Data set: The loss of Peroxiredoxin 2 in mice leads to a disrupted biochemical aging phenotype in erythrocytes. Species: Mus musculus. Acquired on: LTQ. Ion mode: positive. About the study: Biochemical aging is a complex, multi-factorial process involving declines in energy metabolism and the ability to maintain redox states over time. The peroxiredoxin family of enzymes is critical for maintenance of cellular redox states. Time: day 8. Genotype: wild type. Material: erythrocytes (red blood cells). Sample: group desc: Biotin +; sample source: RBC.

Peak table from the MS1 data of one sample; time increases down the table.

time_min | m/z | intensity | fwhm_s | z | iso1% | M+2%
5.92 | 496.4 | 2.3e4 | 2 | - | - | -
5.92 | 276.1 | 1.5e4 | 5 | - | - | -
5.92 | 894.1 | 1.5e4 | 3 | - | - | -
5.92 | 430.0 | 1.3e4 | 3 | - | - | -
5.92 | 766.5 | 1.2e4 | 5 | - | - | -
5.92 | 248.2 | 9.5e3 | 4 | - | - | -
5.92 | 387.3 | 5.0e4 | 3 | - | - | -
5.92 | 838.5 | 4.0e4 | 10 | - | - | -
5.92 | 896.6 | 3.0e4 | 6 | - | - | -
5.92 | 876.5 | 3.0e4 | 2 | 1 | 40 | -
5.92 | 776.5 | 2.4e4 | 3 | - | - | -
5.92 | 771.5 | 2.2e4 | 5 | - | - | -
5.92 | 859.5 | 2.1e4 | 4 | - | - | -
5.92 | 955.7 | 2.0e4 | 4 | - | - | -
5.92 | 336.3 | 1.8e4 | 4 | - | - | -
5.92 | 332.4 | 1.7e4 | 3 | - | - | -
5.92 | 604.0 | 1.6e4 | 2 | - | - | -
5.92 | 238.2 | 1.5e4 | 6 | - | - | -
5.92 | 281.2 | 1.3e4 | 4 | - | - | -
5.92 | 679.5 | 1.2e4 | 4 | - | - | -
5.92 | 470.2 | 1.1e4 | 4 | - | - | -
5.92 | 917.9 | 1.0e4 | 2 | - | - | -
5.92 | 119.0 | 1.0e4 | 3 | - | - | -
5.92 | 146.2 | 9.3e3 | 5 | - | - | -
5.93 | 547.7 | 5.4e4 | 2 | - | - | -
5.93 | 643.3 | 3.4e4 | 3 | - | - | -
5.93 | 172.3 | 2.6e4 | 10 | - | - | -
5.93 | 179.2 | 2.2e4 | 16 | - | - | -
5.93 | 376.2 | 2.2e4 | 2 | - | - | -
5.93 | 590.0 | 2.0e4 | 2 | - | - | -
5.93 | 546.6 | 2.0e4 | 5 | - | - | -
5.93 | 852.4 | 2.0e4 | 4 | - | - | -
5.93 | 870.5 | 2.0e4 | 4 | - | - | -
5.93 | 584.2 | 1.7e4 | 5 | 1 | 60 | -
5.93 | 153.1 | 1.6e4 | 4 | - | - | -
5.93 | 849.3 | 1.4e4 | 3 | - | - | -
5.93 | 872.6 | 1.4e4 | 4 | - | - | -
5.93 | 284.1 | 1.3e4 | 3 | - | - | -
5.93 | 214.2 | 1.3e4 | 15 | - | - | -
5.93 | 134.2 | 1.2e4 | 5 | - | - | -
5.93 | 428.1 | 1.2e4 | 2 | - | - | -
5.93 | 421.1 | 1.1e4 | 4 | - | - | -
5.93 | 533.3 | 1.1e4 | 2 | - | - | -
5.93 | 326.4 | 9.9e3 | 7 | - | - | -
5.94 | 820.5 | 7.2e4 | 3 | - | - | -
5.94 | 149.0 | 5.7e4 | 11 | - | - | -
5.94 | 844.3 | 2.5e4 | 3 | - | - | -
5.94 | 220.1 | 1.8e4 | 2 | - | - | -
5.94 | 548.4 | 1.7e4 | 2 | - | - | -
5.94 | 312.3 | 1.6e4 | 9 | - | - | -
5.94 | 748.6 | 1.3e4 | 4 | - | - | -
5.94 | 447.2 | 1.2e4 | 3 | - | - | -
5.94 | 141.1 | 1.0e4 | 5 | - | - | -
5.94 | 864.6 | 9.0e3 | 2 | - | - | -
5.94 | 793.7 | 1.9e4 | 3 | - | - | -
5.94 | 253.2 | 1.1e4 | 13 | - | - | -
5.94 | 115.1 | 1.1e4 | 3 | - | - | -
5.95 | 842.4 | 1.8e4 | 3 | - | - | -
5.95 | 955.3 | 1.8e4 | 4 | 1 | 88 | -
5.95 | 644.7 | 1.6e4 | 2 | - | - | -
5.95 | 271.2 | 1.6e4 | 2 | - | - | -
5.95 | 389.5 | 1.3e4 | 2 | - | - | -
5.95 | 846.7 | 1.3e4 | 4 | - | - | -
5.95 | 236.2 | 1.1e4 | 5 | - | - | -
5.95 | 259.8 | 1.1e4 | 2 | - | - | -
5.95 | 851.7 | 9.2e3 | 2 | - | - | -
5.96 | 662.6 | 1.9e4 | 4 | - | - | -
5.96 | 781.5 | 1.8e4 | 5 | - | - | -
5.96 | 940.6 | 1.2e4 | 4 | - | - | -
5.97 | 339.5 | 2.0e4 | 2 | - | - | -
5.97 | 701.6 | 1.5e4 | 2 | - | - | -
5.98 | 338.4 | 5.1e4 | 3 | - | - | -
5.98 | 730.3 | 2.6e4 | 2 | - | - | -
5.98 | 823.7 | 2.1e4 | 5 | - | - | -
5.98 | 731.5 | 4.7e4 | 2 | - | - | -
5.98 | 485.1 | 1.0e4 | 3 | - | - | -
5.99 | 468.1 | 3.4e4 | 4 | - | - | -
5.99 | 529.2 | 2.3e4 | 3 | - | - | -
5.99 | 841.5 | 1.2e4 | 3 | - | - | -
6.00 | 815.8 | 6.7e4 | 3 | - | - | -
6.00 | 817.6 | 6.3e4 | 3 | - | - | -
6.00 | 844.8 | 4.4e4 | 3 | - | - | -
6.00 | 524.1 | 4.0e4 | 5 | - | - | -
6.00 | 830.7 | 2.9e4 | 3 | - | - | -
6.00 | 888.4 | 2.8e4 | 7 | - | - | -
6.00 | 625.1 | 2.7e4 | 5 | - | - | -
6.00 | 433.2 | 2.5e4 | 4 | - | - | -
6.00 | 611.7 | 1.9e4 | 4 | - | - | -
6.00 | 612.5 | 1.8e4 | 2 | - | - | -
6.00 | 910.4 | 1.6e4 | 2 | - | - | -
6.00 | 557.8 | 1.0e4 | 5 | - | - | -
6.01 | 825.4 | 7.4e4 | 3 | - | - | -
6.01 | 523.8 | 4.3e4 | 4 | - | - | -
6.01 | 745.9 | 2.0e4 | 3 | - | - | -
6.01 | 747.6 | 1.7e4 | 4 | - | - | -
6.01 | 721.9 | 1.6e4 | 5 | - | - | -
6.01 | 987.7 | 9.9e3 | 4 | - | - | -
6.01 | 620.4 | 7.9e4 | 1 | - | - | -
6.01 | 797.7 | 5.2e4 | 5 | - | - | -
6.01 | 818.3 | 4.7e4 | 3 | - | - | -
6.01 | 819.6 | 4.2e4 | 3 | - | - | -
6.01 | 799.0 | 3.2e4 | 4 | - | - | -
6.01 | 794.4 | 2.3e4 | 3 | - | - | -
6.01 | 459.2 | 1.9e4 | 4 | - | - | -
6.01 | 848.5 | 1.4e4 | 3 | - | - | -
6.02 | 496.4 | 4.8e4 | 5 | 1 | 27 | -
6.02 | 718.3 | 1.3e4 | 4 | - | - | -
6.02 | 954.9 | 1.3e4 | 5 | - | - | -
6.02 | 400.4 | 1.2e4 | 5 | - | - | -
6.02 | 622.5 | 1.0e4 | 2 | - | - | -
6.03 | 456.0 | 4.5e4 | 2 | - | - | -
6.03 | 290.2 | 2.2e4 | 4 | - | - | -
6.03 | 768.6 | 1.1e4 | 5 | - | - | -
6.03 | 887.5 | 2.1e4 | 2 | - | - | -
6.03 | 506.7 | 1.3e4 | 3 | - | - | -
6.03 | 969.8 | 1.1e4 | 5 | - | - | -
6.03 | 593.5 | 1.1e4 | 2 | - | - | -
6.03 | 619.2 | 1.1e4 | 4 | - | - | -
6.04 | 512.1 | 5.7e4 | 2 | 1 | 24 | -
6.04 | 364.5 | 4.2e4 | 3 | - | - | -
6.04 | 528.6 | 2.7e4 | 2 | - | - | -
6.04 | 783.8 | 2.1e4 | 3 | - | - | -
6.04 | 530.2 | 1.5e4 | 9 | - | - | -
6.04 | 984.4 | 1.4e4 | 2 | - | - | -
6.04 | 661.4 | 1.2e4 | 2 | - | - | -
6.05 | 261.0 | 1.8e4 | 2 | - | - | -
6.05 | 278.6 | 1.7e4 | 4 | - | - | -
6.05 | 579.2 | 1.6e4 | 2 | - | - | -
6.05 | 998.6 | 1.2e4 | 4 | - | - | -
6.05 | 668.1 | 9.6e3 | 3 | - | - | -
6.05 | 130.2 | 5.5e4 | 6 | 1 | 17 | -
6.05 | 983.4 | 1.3e4 | 5 | - | - | -
6.05 | 368.6 | 1.2e4 | 3 | - | - | -
6.05 | 146.2 | 1.1e4 | 5 | - | - | -
6.06 | 205.0 | 6.4e4 | 2 | - | - | -
6.06 | 744.3 | 5.5e4 | 6 | - | - | -
6.06 | 133.1 | 4.2e4 | 3 | - | - | -
6.06 | 816.3 | 2.1e4 | 7 | - | - | -
6.06 | 134.2 | 2.1e4 | 2 | - | - | -
6.06 | 365.6 | 1.6e4 | 4 | - | - | -
6.06 | 843.6 | 1.6e4 | 4 | - | - | -
6.06 | 422.8 | 1.4e4 | 2 | - | - | -
6.07 | 824.5 | 5.2e4 | 4 | - | - | -
6.07 | 834.6 | 3.9e4 | 6 | 1 | 53 | -
6.07 | 428.0 | 2.1e4 | 2 | - | - | -
6.07 | 330.1 | 2.1e4 | 2 | - | - | -
6.07 | 845.4 | 1.9e4 | 2 | - | - | -
6.07 | 239.2 | 1.7e4 | 5 | - | - | -
6.07 | 760.3 | 1.7e4 | 3 | - | - | -
6.07 | 864.3 | 1.5e4 | 5 | - | - | -
6.07 | 160.3 | 4.1e4 | 6 | - | - | -
6.07 | 822.5 | 2.5e4 | 5 | - | - | -
6.07 | 798.2 | 2.1e4 | 3 | - | - | -
6.07 | 984.2 | 1.9e4 | 3 | - | - | -
6.07 | 876.0 | 1.9e4 | 3 | - | - | -
6.07 | 343.5 | 1.8e4 | 2 | - | - | -
6.07 | 405.2 | 1.7e4 | 2 | - | - | -
6.07 | 329.3 | 1.7e4 | 4 | - | - | -
6.07 | 780.3 | 1.4e4 | 2 | - | - | -
6.07 | 156.2 | 1.1e4 | 5 | - | - | -
6.08 | 794.5 | 3.2e4 | 3 | 1 | 52 | -
6.08 | 775.5 | 1.7e4 | 6 | - | - | -
6.08 | 870.4 | 1.4e4 | 4 | - | - | -
6.08 | 770.0 | 1.4e4 | 2 | - | - | -
6.08 | 538.1 | 1.2e4 | 2 | - | - | -
6.08 | 250.2 | 1.1e4 | 3 | - | - | -
6.09 | 850.3 | 2.8e4 | 2 | - | - | -
6.09 | 257.2 | 1.9e4 | 10 | - | - | -
6.09 | 883.3 | 1.7e4 | 3 | - | - | -
6.09 | 768.3 | 1.5e4 | 2 | - | - | -
6.09 | 731.5 | 1.5e4 | 2 | - | - | -
6.09 | 450.1 | 1.4e4 | 4 | - | - | -
6.09 | 477.2 | 1.2e4 | 6 | - | - | -
6.09 | 602.6 | 1.1e4 | 3 | - | - | -
6.09 | 476.4 | 9.7e3 | 3 | - | - | -
6.09 | 586.5 | 9.2e3 | 4 | - | - | -
6.09 | 330.7 | 6.9e4 | 7 | - | - | -
6.09 | 896.4 | 4.8e4 | 6 | 1 | 58 | -
6.09 | 894.4 | 3.7e4 | 4 | 1 | 88 | -
6.09 | 884.2 | 3.1e4 | 3 | - | - | -
6.09 | 817.6 | 2.8e4 | 3 | - | - | -
6.09 | 292.0 | 2.6e4 | 3 | - | - | -
6.09 | 227.0 | 2.2e4 | 8 | - | - | -
6.09 | 564.5 | 1.8e4 | 2 | - | - | -
6.09 | 847.7 | 1.7e4 | 3 | - | - | -
6.09 | 459.9 | 1.3e4 | 4 | - | - | -
6.09 | 517.9 | 1.2e4 | 5 | - | - | -
6.09 | 575.5 | 1.2e4 | 4 | - | - | -
6.09 | 858.4 | 1.1e4 | 5 | - | - | -
6.09 | 723.6 | 1.1e4 | 2 | - | - | -
6.09 | 632.8 | 1.0e4 | 3 | - | - | -
6.09 | 555.5 | 1.0e4 | 5 | - | - | -
6.09 | 684.1 | 1.0e4 | 4 | - | - | -
6.10 | 825.0 | 7.5e4 | 2 | - | - | -
6.10 | 425.0 | 5.1e4 | 2 | - | - | -
6.10 | 467.9 | 5.1e4 | 3 | - | - | -
6.10 | 435.9 | 3.2e4 | 3 | - | - | -
6.10 | 849.4 | 2.9e4 | 2 | - | - | -
6.10 | 701.3 | 2.1e4 | 2 | - | - | -
6.10 | 725.3 | 1.8e4 | 5 | - | - | -
6.10 | 342.4 | 1.6e4 | 5 | - | - | -
6.10 | 388.2 | 1.6e4 | 4 | - | - | -
6.10 | 704.7 | 1.4e4 | 2 | - | - | -
6.10 | 519.1 | 1.4e4 | 3 | - | - | -
6.10 | 372.3 | 1.3e4 | 4 | - | - | -
6.10 | 132.2 | 1.2e4 | 2 | - | - | -
6.10 | 128.3 | 9.9e3 | 9 | - | - | -
6.10 | 687.1 | 9.8e3 | 2 | - | - | -
6.11 | 821.1 | 7.9e4 | 2 | - | - | -
6.11 | 218.4 | 5.5e4 | 4 | - | - | -
6.11 | 431.3 | 5.1e4 | 3 | - | - | -
6.11 | 182.0 | 3.4e4 | 4 | - | - | -
6.11 | 791.5 | 2.9e4 | 8 | - | - | -
6.11 | 823.3 | 2.2e4 | 5 | - | - | -
6.11 | 771.3 | 2.1e4 | 2 | - | - | -
6.11 | 387.1 | 1.9e4 | 3 | - | - | -
6.11 | 439.1 | 1.9e4 | 5 | - | - | -
6.11 | 730.6 | 1.6e4 | 4 | - | - | -
6.11 | 462.7 | 1.1e4 | 4 | - | - | -
6.11 | 464.4 | 9.6e3 | 6 | - | - | -
6.11 | 584.4 | 9.2e3 | 6 | - | - | -
6.11 | 827.1 | 5.6e4 | 4 | - | - | -
6.11 | 332.8 | 4.6e4 | 3 | - | - | -
6.11 | 898.4 | 4.4e4 | 5 | - | - | -
6.11 | 681.1 | 4.3e4 | 2 | - | - | -
6.11 | 129.1 | 4.2e4 | 9 | - | - | -
6.11 | 718.4 | 3.8e4 | 2 | - | - | -
6.11 | 682.0 | 3.1e4 | 4 | - | - | -
6.11 | 843.4 | 3.1e4 | 3 | - | - | -
6.11 | 328.1 | 2.2e4 | 4 | - | - | -
6.11 | 226.3 | 2.1e4 | 5 | - | - | -
6.11 | 841.3 | 2.0e4 | 5 | - | - | -
6.11 | 778.4 | 1.9e4 | 4 | - | - | -
6.11 | 162.1 | 1.7e4 | 7 | - | - | -
6.11 | 381.5 | 1.7e4 | 6 | - | - | -
6.11 | 475.3 | 1.7e4 | 4 | - | - | -
6.11 | 311.7 | 1.6e4 | 2 | - | - | -
6.11 | 343.1 | 1.4e4 | 4 | - | - | -
6.11 | 866.4 | 1.4e4 | 5 | - | - | -
6.11 | 761.6 | 1.3e4 | 3 | - | - | -
6.11 | 145.1 | 1.3e4 | 3 | - | - | -
6.11 | 248.1 | 1.3e4 | 6 | - | - | -
6.11 | 570.1 | 1.2e4 | 6 | - | - | -
6.12 | 218.9 | 4.5e4 | 8 | - | - | -
6.12 | 774.5 | 2.6e4 | 6 | - | - | -
6.12 | 399.2 | 2.3e4 | 6 | - | - | -
6.12 | 884.5 | 2.0e4 | 5 | - | - | -
6.12 | 733.5 | 2.0e4 | 8 | - | - | -
6.12 | 276.0 | 1.8e4 | 6 | - | - | -
6.12 | 704.2 | 1.5e4 | 2 | - | - | -
6.12 | 600.5 | 1.4e4 | 4 | - | - | -
6.12 | 699.6 | 1.4e4 | 4 | - | - | -
6.12 | 911.9 | 1.1e4 | 4 | - | - | -
6.13 | 329.7 | 5.2e4 | 6 | - | - | -
6.13 | 192.0 | 4.4e4 | 12 | - | - | -
6.13 | 306.3 | 3.7e4 | 4 | - | - | -
6.13 | 220.9 | 3.0e4 | 11 | - | - | -
6.13 | 845.9 | 2.7e4 | 4 | - | - | -
6.13 | 499.2 | 2.4e4 | 4 | - | - | -
6.13 | 334.8 | 2.3e4 | 6 | - | - | -
6.13 | 263.1 | 1.6e4 | 7 | - | - | -
6.13 | 738.6 | 1.4e4 | 5 | - | - | -
6.13 | 336.0 | 1.2e4 | 4 | - | - | -
6.14 | 526.2 | 4.9e4 | 2 | - | - | -
6.14 | 659.6 | 4.4e4 | 4 | - | - | -
6.14 | 831.6 | 2.7e4 | 3 | - | - | -
6.14 | 899.5 | 2.5e4 | 6 | - | - | -
6.14 | 724.2 | 1.7e4 | 4 | - | - | -
6.14 | 531.3 | 1.5e4 | 3 | - | - | -
6.14 | 538.2 | 1.4e4 | 4 | - | - | -
6.14 | 760.7 | 1.4e4 | 3 | - | - | -
6.14 | 137.2 | 1.4e4 | 7 | - | - | -
6.14 | 340.1 | 1.2e4 | 5 | - | - | -
6.14 | 371.1 | 9.7e3 | 5 | - | - | -
6.14 | 637.5 | 5.2e4 | 3 | - | - | -
6.14 | 800.8 | 5.0e4 | 9 | - | - | -
6.14 | 526.1 | 4.7e4 | 6 | - | - | -
6.14 | 802.8 | 4.3e4 | 1 | - | - | -
6.14 | 179.0 | 4.0e4 | 6 | - | - | -
6.14 | 852.1 | 3.0e4 | 4 | - | - | -
6.14 | 222.0 | 2.7e4 | 6 | - | - | -
6.14 | 776.4 | 2.5e4 | 6 | - | - | -
6.14 | 321.7 | 2.0e4 | 5 | - | - | -
6.14 | 710.8 | 1.9e4 | 4 | - | - | -
6.14 | 519.4 | 1.5e4 | 3 | - | - | -
6.14 | 592.6 | 1.5e4 | 4 | - | - | -
6.15 | 326.7 | 7.1e4 | 6 | - | - | -
6.15 | 483.3 | 6.2e4 | 4 | - | - | -
6.15 | 876.5 | 5.5e4 | 6 | 1 | 82 | -
6.15 | 821.9 | 3.1e4 | 6 | - | - | -
6.15 | 906.1 | 2.2e4 | 3 | - | - | -
6.15 | 618.3 | 2.1e4 | 5 | - | - | -
6.15 | 893.6 | 2.1e4 | 11 | - | - | -
6.15 | 370.3 | 1.4e4 | 4 | - | - | -
6.15 | 535.9 | 1.3e4 | 4 | - | - | -
6.15 | 656.1 | 1.1e4 | 3 | - | - | -
6.16 | 785.5 | 6.2e4 | 7 | - | - | -
6.16 | 615.6 | 5.4e4 | 3 | 1 | 41 | -
6.16 | 507.2 | 3.1e4 | 10 | - | - | -
6.16 | 798.0 | 2.7e4 | 2 | - | - | -
6.16 | 480.2 | 2.6e4 | 3 | - | - | -
6.16 | 640.3 | 2.5e4 | 2 | - | - | -
6.16 | 282.3 | 2.4e4 | 4 | - | - | -
6.16 | 845.4 | 2.3e4 | 5 | - | - | -
6.16 | 520.3 | 2.2e4 | 3 | - | - | -
6.16 | 489.3 | 2.1e4 | 5 | - | - | -
6.16 | 318.5 | 2.0e4 | 3 | - | - | -
6.16 | 644.1 | 2.0e4 | 5 | - | - | -
6.16 | 844.0 | 2.0e4 | 4 | - | - | -
6.16 | 696.3 | 1.4e4 | 5 | - | - | -
6.16 | 794.7 | 1.3e4 | 3 | - | - | -
6.16 | 341.1 | 1.2e4 | 4 | - | - | -
6.16 | 706.3 | 1.1e4 | 4 | - | - | -
6.16 | 312.3 | 5.7e4 | 2 | - | - | -
6.16 | 818.0 | 5.1e4 | 1 | - | - | -
6.16 | 404.9 | 4.8e4 | 2 | - | - | -
6.16 | 280.1 | 4.6e4 | 5 | - | - | -
6.16 | 400.5 | 4.2e4 | 3 | - | - | -
6.16 | 432.3 | 3.5e4 | 4 | - | - | -
6.16 | 506.3 | 3.5e4 | 11 | - | - | -
6.16 | 556.2 | 2.9e4 | 5 | - | - | -
6.16 | 901.7 | 2.7e4 | 3 | - | - | -
6.16 | 700.9 | 2.7e4 | 7 | - | - | -
6.16 | 428.6 | 2.7e4 | 4 | - | - | -
6.16 | 900.5 | 2.6e4 | 5 | - | - | -
6.16 | 416.3 | 2.3e4 | 4 | - | - | -
6.16 | 237.1 | 2.2e4 | 3 | - | - | -
6.16 | 684.7 | 2.2e4 | 2 | - | - | -
6.16 | 494.3 | 2.0e4 | 2 | - | - | -
6.16 | 491.5 | 1.9e4 | 7 | - | - | -
6.16 | 310.2 | 1.8e4 | 4 | - | - | -
6.16 | 512.3 | 1.7e4 | 9 | - | - | -
6.16 | 796.4 | 1.7e4 | 3 | - | - | -
6.16 | 274.1 | 1.5e4 | 2 | - | - | -
6.16 | 378.3 | 1.5e4 | 4 | - | - | -
6.17 | 820.6 | 5.2e4 | 2 | - | - | -
6.17 | 833.4 | 5.2e4 | 2 | - | - | -
6.17 | 604.7 | 4.8e4 | 1 | - | - | -
6.17 | 593.4 | 4.7e4 | 2 | - | - | -
6.17 | 306.1 | 4.5e4 | 5 | - | - | -
6.17 | 278.2 | 4.4e4 | 12 | - | - | -
6.17 | 335.6 | 3.9e4 | 3 | - | - | -
6.17 | 300.1 | 3.5e4 | 5 | - | - | -
6.17 | 403.3 | 3.4e4 | 4 | - | - | -
6.17 | 255.2 | 3.3e4 | 7 | - | - | -
6.17 | 594.1 | 3.2e4 | 4 | - | - | -
6.17 | 385.3 | 3.0e4 | 16 | - | - | -
6.17 | 873.5 | 2.9e4 | 9 | - | - | -
6.17 | 890.9 | 2.9e4 | 4 | - | - | -
6.17 | 722.2 | 2.9e4 | 4 | - | - | -
6.17 | 269.2 | 2.6e4 | 11 | - | - | -
6.17 | 333.9 | 2.5e4 | 10 | - | - | -
6.17 | 862.8 | 2.5e4 | 4 | - | - | -
6.17 | 346.1 | 2.4e4 | 3 | - | - | -
6.17 | 367.3 | 2.1e4 | 8 | - | - | -
6.17 | 555.3 | 2.0e4 | 5 | - | - | -
6.17 | 698.0 | 1.8e4 | 5 | - | - | -
6.17 | 714.6 | 1.6e4 | 5 | - | - | -
6.17 | 497.4 | 1.4e4 | 4 | - | - | -
6.17 | 576.6 | 1.4e4 | 2 | - | - | -
6.17 | 628.2 | 1.2e4 | 3 | - | - | -
6.18 | 746.4 | 7.3e4 | 9 | - | - | -
6.18 | 509.8 | 5.0e4 | 4 | - | - | -
6.18 | 377.3 | 3.5e4 | 7 | - | - | -
6.18 | 271.1 | 3.3e4 | 3 | - | - | -
6.18 | 406.6 | 3.2e4 | 5 | - | - | -
6.18 | 296.1 | 3.1e4 | 21 | - | - | -
6.18 | 429.2 | 3.0e4 | 3 | - | - | -
6.18 | 612.2 | 3.0e4 | 3 | - | - | -
6.18 | 524.9 | 2.8e4 | 5 | - | - | -
6.18 | 660.1 | 2.7e4 | 6 | - | - | -
6.18 | 241.1 | 2.5e4 | 16 | - | - | -
6.18 | 458.2 | 2.4e4 | 4 | - | - | -
6.18 | 238.1 | 2.3e4 | 4 | - | - | -
6.18 | 689.2 | 2.3e4 | 7 | - | - | -
6.18 | 719.7 | 2.2e4 | 7 | - | - | -
6.18 | 310.9 | 2.0e4 | 6 | - | - | -
6.18 | 214.1 | 1.9e4 | 11 | - | - | -
6.18 | 286.3 | 1.9e4 | 10 | - | - | -
6.18 | 564.6 | 1.9e4 | 5 | - | - | -
6.18 | 277.1 | 1.9e4 | 4 | - | - | -
6.18 | 369.4 | 1.8e4 | 9 | - | - | -
6.18 | 638.5 | 1.8e4 | 2 | - | - | -
6.18 | 386.2 | 1.6e4 | 4 | - | - | -
6.18 | 633.7 | 1.5e4 | 2 | - | - | -
6.18 | 543.4 | 1.2e4 | 9 | - | - | -
6.18 | 402.3 | 4.3e4 | 5 | - | - | -
6.18 | 807.9 | 3.8e4 | 3 | - | - | -
6.18 | 509.5 | 3.8e4 | 4 | - | - | -
6.18 | 490.1 | 3.1e4 | 2 | - | - | -
6.18 | 886.5 | 2.8e4 | 6 | - | - | -
6.18 | 325.3 | 2.8e4 | 8 | - | - | -
6.18 | 508.6 | 2.5e4 | 5 | - | - | -
6.18 | 265.1 | 2.2e4 | 8 | - | - | -
6.18 | 798.6 | 2.2e4 | 3 | - | - | -
6.18 | 260.1 | 1.9e4 | 4 | - | - | -
6.18 | 662.7 | 1.8e4 | 4 | - | - | -
6.18 | 145.1 | 1.4e4 | 4 | - | - | -
6.18 | 584.1 | 9.7e3 | 3 | - | - | -
6.19 | 407.4 | 6.3e4 | 5 | - | - | -
